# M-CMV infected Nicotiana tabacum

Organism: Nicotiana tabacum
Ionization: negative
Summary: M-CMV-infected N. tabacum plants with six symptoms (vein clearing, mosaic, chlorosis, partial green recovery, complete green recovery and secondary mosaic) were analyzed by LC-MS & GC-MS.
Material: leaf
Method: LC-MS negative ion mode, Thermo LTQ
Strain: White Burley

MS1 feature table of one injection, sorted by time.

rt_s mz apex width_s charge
37 420.9 4.2e3 3 -
37 518.9 4.0e3 2 -
37 169.0 3.9e3 2 -
37 482.9 3.8e3 2 -
37 447.1 3.6e3 6 -
37 812.0 3.4e3 5 -
37 304.1 3.3e3 1 -
37 717.7 3.3e3 3 -
37 182.9 3.2e3 2 -
37 278.9 2.9e3 3 -
37 258.0 2.8e3 3 -
37 721.9 2.7e3 5 -
37 205.0 2.3e3 3 -
38 459.9 5.9e3 2 -
38 747.7 5.2e3 4 -
38 635.7 5.2e3 2 -
38 774.8 5.0e3 4 -
38 718.7 4.8e3 6 -
38 534.8 4.7e3 4 -
38 399.0 4.6e3 5 -
38 801.7 4.6e3 5 -
38 783.5 4.5e3 3 -
38 622.8 4.0e3 3 -
38 751.8 4.0e3 4 -
38 442.8 3.9e3 4 -
38 323.0 3.7e3 2 -
38 526.8 3.6e3 3 -
38 863.0 3.6e3 4 -
38 518.0 3.6e3 2 -
38 127.0 3.6e3 3 -
38 750.9 3.6e3 5 -
38 368.9 3.5e3 4 -
38 477.9 3.5e3 3 -
38 482.0 3.3e3 2 -
38 912.7 3.1e3 5 -
38 571.2 3.0e3 2 -
38 256.3 3.0e3 3 -
38 508.9 2.9e3 3 -
38 888.9 2.8e3 4 -
38 847.5 2.7e3 3 -
38 948.4 2.5e3 2 -
38 598.4 5.9e3 4 -
38 700.7 5.5e3 2 -
38 498.0 5.1e3 2 -
38 317.1 5.0e3 2 -
38 671.9 4.9e3 2 -
38 678.7 4.9e3 2 -
38 740.0 4.9e3 5 -
38 725.5 4.8e3 2 -
38 512.9 4.6e3 4 -
38 536.0 4.4e3 3 -
38 460.9 4.3e3 3 -
38 674.9 4.2e3 3 -
38 578.7 4.2e3 2 -
38 621.9 4.2e3 6 -
38 634.0 4.0e3 5 -
38 663.8 4.0e3 2 -
38 878.7 4.0e3 5 -
38 312.9 3.9e3 2 -
38 484.9 3.8e3 7 -
38 730.2 3.8e3 2 -
38 917.8 3.8e3 3 -
38 560.7 3.8e3 3 -
38 624.7 3.7e3 2 -
38 660.8 3.7e3 3 -
38 377.0 3.6e3 2 -
38 684.7 3.5e3 3 -
38 646.8 3.4e3 3 -
38 763.8 3.2e3 2 -
38 999.6 3.2e3 3 -
38 693.0 3.1e3 3 -
38 617.8 3.1e3 3 -
38 992.8 3.0e3 3 -
38 644.8 3.0e3 3 -
38 176.0 3.0e3 3 -
38 665.0 2.9e3 6 -
38 909.5 2.9e3 4 -
38 412.8 2.8e3 3 -
38 592.0 2.8e3 2 -
38 656.9 2.8e3 4 -
38 495.8 2.7e3 3 -
38 810.3 2.6e3 5 -
38 988.7 2.3e3 3 -
39 549.7 6.1e3 3 -
39 541.8 6.1e3 5 -
39 439.8 6.0e3 2 -
39 804.5 6.0e3 3 -
39 780.4 5.8e3 2 -
39 641.7 5.7e3 2 -
39 474.8 5.6e3 2 -
39 679.8 5.5e3 2 1
39 724.8 5.5e3 4 -
39 674.3 5.4e3 2 -
39 638.2 5.2e3 4 -
39 874.0 5.2e3 3 -
39 778.7 5.1e3 2 1
39 777.6 4.9e3 3 -
39 339.9 4.9e3 2 -
39 827.7 4.8e3 2 -
39 694.0 4.8e3 4 1
